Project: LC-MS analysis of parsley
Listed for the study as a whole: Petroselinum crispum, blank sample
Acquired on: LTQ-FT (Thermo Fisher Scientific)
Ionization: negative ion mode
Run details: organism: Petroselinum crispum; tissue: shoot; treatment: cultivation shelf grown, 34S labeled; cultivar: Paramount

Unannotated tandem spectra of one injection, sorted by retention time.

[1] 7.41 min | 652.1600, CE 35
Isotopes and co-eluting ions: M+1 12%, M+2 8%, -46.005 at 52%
mz,intensity
267.9200,15
270.2566,9
563.1136,30
583.8950,14
591.0939,17
604.8428,8
606.1824,100
607.8798,16
608.5088,34
619.6836,25
621.1092,18
629.2481,26
629.9029,5
633.7036,23

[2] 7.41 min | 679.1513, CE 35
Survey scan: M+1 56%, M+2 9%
mz,intensity
541.1523,2
605.6684,3
610.5014,5
612.2927,3
618.2537,3
630.6326,5
632.9193,2
635.3217,100
650.1428,4
656.5466,7
660.6974,3

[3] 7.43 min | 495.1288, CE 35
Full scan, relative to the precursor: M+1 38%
mz,intensity
142.8435,5
144.9706,100
163.0695,72
186.9857,48
237.0900,5
247.1646,37
307.0262,11
360.9818,13
391.7350,2
404.8280,32
407.0042,37
408.4948,14
419.8578,11
421.7380,13
423.1805,5
431.1076,13
435.3434,19
448.9941,77
450.7677,7
451.8508,43
453.3487,7
472.2568,10
472.9726,16
476.9090,58
478.0428,14

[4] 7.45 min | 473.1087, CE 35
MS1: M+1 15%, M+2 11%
mz,intensity
268.1807,40
269.1054,100
269.9834,4
283.1315,3
311.0319,6
349.1535,3
383.1971,2
413.1490,12
426.7776,4
455.1133,4

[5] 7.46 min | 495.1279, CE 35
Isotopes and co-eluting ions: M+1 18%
mz,intensity
145.0130,40
163.0690,59
170.8694,9
187.0166,21
225.0423,30
243.2050,21
265.2017,9
304.8896,8
307.2552,18
339.2191,5
348.9841,13
375.0370,4
404.9791,34
406.1201,10
406.8250,5
409.1285,9
420.8709,39
431.2152,8
435.3745,5
448.7861,32
449.8191,7
453.1631,30
462.8411,20
477.0128,100
477.9852,15
479.5807,8
481.1004,15
486.1956,6

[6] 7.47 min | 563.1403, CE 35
mz,intensity
269.1487,100
311.1776,2
431.2939,24
443.3559,5
516.9516,3
553.7761,4

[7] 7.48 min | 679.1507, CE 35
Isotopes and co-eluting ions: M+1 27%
mz,intensity
563.1353,6
605.2986,8
605.9047,5
615.7176,2
620.3521,2
633.1715,15
633.7781,4
635.3770,100
648.9041,2
654.5292,6
656.1069,10

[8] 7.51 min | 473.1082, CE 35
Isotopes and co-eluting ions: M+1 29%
mz,intensity
268.0712,41
269.1107,100
270.0238,6
282.2763,2
311.2293,10
413.3081,3
426.7426,3
429.3021,2
429.9891,3

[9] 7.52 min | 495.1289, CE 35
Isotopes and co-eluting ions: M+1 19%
mz,intensity
144.9850,100
162.9852,20
187.0605,30
227.2315,24
308.7556,6
363.0555,9
404.8589,49
406.8571,38
418.9637,13
420.9944,42
431.2781,17
432.4081,32
436.9052,5
448.9817,35
450.2779,18
453.5185,34
468.2075,23
472.8405,39
476.1961,13
476.8337,25
481.4782,11

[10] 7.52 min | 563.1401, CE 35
mz,intensity
269.1030,100
311.1168,9
413.2513,3
431.2875,17

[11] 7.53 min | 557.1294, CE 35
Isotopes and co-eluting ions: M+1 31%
mz,intensity
164.1856,14
262.0481,3
325.8831,8
412.9304,2
448.8906,12
472.3201,2
473.7608,4
495.7710,11
496.9066,3
511.7447,4
514.1227,100
514.8599,5
531.1674,4
534.5773,5
535.3447,4
540.0400,3
540.6729,3
549.3829,10

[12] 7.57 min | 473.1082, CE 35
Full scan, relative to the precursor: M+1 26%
mz,intensity
268.0566,31
269.0469,100
270.0741,6
311.0726,3
413.3747,8
427.2318,6
428.2084,2
454.9103,4

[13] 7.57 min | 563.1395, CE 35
mz,intensity
269.0512,100
311.0756,4
413.1365,2
431.3379,18

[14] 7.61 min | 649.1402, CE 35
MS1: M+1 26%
mz,intensity
587.3372,5
588.9099,3
589.5336,2
602.6601,5
605.2346,100
625.6905,3
626.5810,4
627.3393,3

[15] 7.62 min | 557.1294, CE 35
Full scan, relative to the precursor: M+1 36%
mz,intensity
467.8942,2
471.3365,7
494.7775,2
511.7358,3
513.2107,100

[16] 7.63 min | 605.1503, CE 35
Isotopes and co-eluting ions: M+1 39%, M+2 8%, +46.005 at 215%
mz,intensity
269.1443,100
311.1773,5
431.2114,3
443.4146,7
455.1310,3
473.3179,36
544.6083,4
545.2437,36
563.2876,58

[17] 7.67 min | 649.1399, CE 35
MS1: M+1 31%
mz,intensity
269.1526,2
513.4642,3
564.7159,3
587.0787,3
602.9474,3
605.3343,100
607.1992,3

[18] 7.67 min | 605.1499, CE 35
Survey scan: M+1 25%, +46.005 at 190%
mz,intensity
269.1629,100
311.2036,2
443.2611,6
473.3022,34
515.6612,3
545.2592,20
563.3337,64

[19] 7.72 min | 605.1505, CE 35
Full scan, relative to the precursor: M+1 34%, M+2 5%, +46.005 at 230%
mz,intensity
269.1343,100
311.1142,6
383.0484,2
443.2198,7
455.2084,3
473.3085,33
545.1865,36
559.0406,2
563.2173,60

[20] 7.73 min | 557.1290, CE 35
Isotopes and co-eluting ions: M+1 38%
mz,intensity
471.2206,3
511.1874,4
513.1694,100
539.1513,3

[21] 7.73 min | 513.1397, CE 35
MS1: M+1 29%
mz,intensity
163.0544,56
306.9821,6
311.1420,3
349.1947,100
367.3290,6
438.7978,4
451.0161,3
466.7150,20
468.9917,38
469.8498,3
491.0625,13
494.9774,17

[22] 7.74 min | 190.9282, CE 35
mz,intensity
146.8162,100

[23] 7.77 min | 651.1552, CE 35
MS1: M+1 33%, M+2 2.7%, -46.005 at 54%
mz,intensity
423.6616,10
503.5922,7
511.3515,13
512.1946,13
561.7322,6
576.8154,10
578.2257,6
583.0301,14
594.9902,7
603.5287,8
604.7569,100
605.4055,37
607.0588,43
619.5861,21
623.2514,15
628.6887,6
630.0818,10
636.4776,7

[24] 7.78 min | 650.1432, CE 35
mz,intensity
403.1787,4
518.4176,2
557.8621,4
560.7350,21
567.1431,5
572.0208,2
575.8754,7
587.8956,7
603.7404,15
604.6497,21
606.4485,100
607.5699,12
627.0070,9
631.1742,8
632.2573,4
642.0499,9

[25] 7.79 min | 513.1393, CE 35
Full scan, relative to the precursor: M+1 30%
mz,intensity
162.9868,35
305.2407,6
349.2440,100
421.6722,6
422.9474,7
466.1209,4
467.2104,14
469.1913,18
490.1325,4
491.1213,12
494.8448,7
504.3081,3

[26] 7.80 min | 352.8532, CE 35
mz,intensity
162.9901,2
190.9488,8
218.9273,4
221.0353,3
262.9328,100
264.9018,13
307.1624,18
308.2292,4
309.0997,18
324.7358,2

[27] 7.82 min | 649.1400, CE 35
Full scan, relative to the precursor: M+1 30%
mz,intensity
252.8919,26
473.2209,6
488.0540,10
533.8771,6
563.3011,20
565.2668,34
577.7225,10
582.7656,30
595.0026,14
605.0577,100
605.8755,26
606.9455,40
607.6339,59
627.5157,31
628.1463,23
629.7957,17
633.0466,14

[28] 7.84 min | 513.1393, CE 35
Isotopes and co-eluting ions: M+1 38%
mz,intensity
163.0561,42
307.3711,11
337.7889,3
349.1260,100
366.8392,2
424.9396,12
450.8899,4
467.2909,7
469.2856,36
481.8845,7
490.2679,10
494.9445,8

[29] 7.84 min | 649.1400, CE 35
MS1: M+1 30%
mz,intensity
522.0101,3
559.7466,3
573.6404,6
580.2499,4
588.5791,3
601.7065,4
603.5279,13
605.2023,11
606.3569,100
618.7245,3
627.1920,9
641.4394,7

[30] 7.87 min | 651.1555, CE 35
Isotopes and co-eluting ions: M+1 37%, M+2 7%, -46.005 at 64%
mz,intensity
294.9966,4
315.2329,8
561.4977,22
563.1389,18
589.8170,9
603.9529,4
605.1815,100
607.4138,33
608.1829,9
609.3013,11
619.8397,36
621.1852,14
628.2272,3
629.8428,9
642.5527,14

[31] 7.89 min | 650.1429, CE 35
mz,intensity
268.9550,4
314.0305,8
473.2442,8
500.0542,19
560.7390,3
561.9007,6
575.7447,3
581.7119,6
590.1633,4
597.3343,2
604.1140,10
605.0285,7
606.3181,100
622.5573,6
627.4881,28
641.1498,22

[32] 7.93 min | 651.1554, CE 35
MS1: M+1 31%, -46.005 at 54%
mz,intensity
323.9872,4
503.0798,30
558.7503,22
563.6899,6
569.8606,48
605.6917,49
607.0244,100
608.4483,28
621.6243,13
628.7656,43
642.7445,15

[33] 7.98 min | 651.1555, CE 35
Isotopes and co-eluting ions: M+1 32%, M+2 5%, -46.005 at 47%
mz,intensity
499.0671,7
517.9673,15
567.6534,7
585.0379,18
605.9355,14
608.5326,38
624.5471,9
628.9687,64
630.0885,100
631.6323,9
643.0674,40

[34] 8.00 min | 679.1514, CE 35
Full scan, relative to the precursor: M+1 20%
mz,intensity
586.2681,13
605.2465,3
632.3300,5
633.0306,3
635.2797,100
636.0814,13
655.8391,16
656.4929,5

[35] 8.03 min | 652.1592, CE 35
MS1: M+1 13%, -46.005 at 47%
mz,intensity
327.1300,26
475.1686,19
562.9445,16
569.0008,16
583.8907,38
590.8130,11
599.5588,34
605.1221,9
605.9672,100
607.4760,9
608.4590,93
609.1176,13
633.8046,24
644.5643,10

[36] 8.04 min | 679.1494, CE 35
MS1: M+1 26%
mz,intensity
361.2355,11
489.2404,8
542.7577,6
563.1436,17
611.7197,10
633.1512,22
633.7639,3
635.2964,100
646.9620,15
650.6867,4
655.7714,6
656.4114,4
661.0130,8
669.9573,6

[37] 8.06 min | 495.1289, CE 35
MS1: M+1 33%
mz,intensity
145.0111,100
162.9198,26
185.1098,10
187.0668,10
346.9643,26
348.8937,20
374.8568,7
404.2320,50
406.8684,47
420.9860,8
430.8885,30
432.2550,41
434.9663,19
449.3115,19
450.7699,29
451.5263,35
471.8842,38
476.7112,56

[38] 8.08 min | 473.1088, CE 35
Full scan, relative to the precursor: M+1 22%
mz,intensity
268.0227,33
269.0573,100
270.0629,8
283.2177,4
308.3000,3
310.9280,7
413.2933,9
427.9035,3
449.8895,2
463.7908,2

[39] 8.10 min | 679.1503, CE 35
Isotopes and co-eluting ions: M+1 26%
mz,intensity
593.6337,5
595.7048,2
632.7672,3
635.3091,100
637.4927,39
646.6859,6
647.4308,2
655.7028,10
660.7807,2
665.6738,12

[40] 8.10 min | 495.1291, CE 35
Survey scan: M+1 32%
mz,intensity
143.0005,24
144.9569,100
163.0140,42
183.9712,5
186.9313,20
227.0268,8
231.1386,6
270.7437,6
287.1098,14
405.1017,11
406.9683,5
407.6803,4
430.8773,16
432.3530,32
434.8973,19
442.3132,23
448.9398,74
449.6585,5
452.6501,4
466.4363,10
471.5389,3
472.4107,6
475.9518,20
477.0005,28
486.2354,36

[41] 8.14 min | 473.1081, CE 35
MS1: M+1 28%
mz,intensity
268.1265,52
269.0718,100
270.1384,10
311.1912,9
379.8916,2
413.3245,10
414.2636,2
427.0866,8
427.6962,2
450.5504,3
454.3396,4

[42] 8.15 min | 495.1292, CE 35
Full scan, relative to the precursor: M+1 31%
mz,intensity
145.0390,100
261.2222,11
349.7598,5
375.3707,28
405.0740,13
406.8816,22
408.0233,12
409.1906,31
421.0281,11
435.3427,6
437.5257,13
449.0307,56
449.7550,31
451.0138,17
451.9815,14
473.2967,6
476.7863,52

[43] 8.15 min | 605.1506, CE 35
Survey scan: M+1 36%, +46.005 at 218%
mz,intensity
269.0740,100
269.9993,19
311.2293,4
415.3954,3
431.1020,5
443.2556,5
473.2257,18
474.3214,6
532.9219,2
545.3224,24
546.1812,13
561.7330,2
563.2014,41
564.2569,25
583.3983,4

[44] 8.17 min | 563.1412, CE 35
mz,intensity
269.0918,100
311.2134,5
413.0491,3
431.1525,13
443.1931,3

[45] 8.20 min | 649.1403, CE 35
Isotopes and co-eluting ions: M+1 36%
mz,intensity
269.0242,2
558.6776,2
563.4067,5
587.5042,7
588.4659,3
602.9529,3
605.3082,100
618.0219,4
627.7469,2
631.4471,3

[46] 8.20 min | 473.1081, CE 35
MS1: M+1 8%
mz,intensity
252.9996,3
268.1846,39
269.1275,100
269.9050,7
281.2032,2
311.1746,5
339.0521,2
341.3755,3
413.2690,6
426.9372,3
443.7534,2
463.4599,2

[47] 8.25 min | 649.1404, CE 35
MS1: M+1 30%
mz,intensity
514.6196,2
558.5842,4
605.2624,100
606.1983,4
626.6844,4

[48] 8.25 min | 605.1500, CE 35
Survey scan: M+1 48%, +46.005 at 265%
mz,intensity
269.0862,100
293.0399,2
311.2516,3
443.2617,7
455.0517,3
473.3019,32
515.8752,3
545.2607,37
563.2366,75
586.8593,2

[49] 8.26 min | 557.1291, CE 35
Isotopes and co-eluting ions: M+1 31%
mz,intensity
325.1442,2
471.5700,3
510.9556,3
513.2181,100
513.9185,6
533.7631,3
539.5580,2

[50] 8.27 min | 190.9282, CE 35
mz,intensity
146.9081,100
173.0923,2

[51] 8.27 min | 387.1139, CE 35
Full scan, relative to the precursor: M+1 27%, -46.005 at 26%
mz,intensity
341.0855,100
343.3793,3
368.9064,5
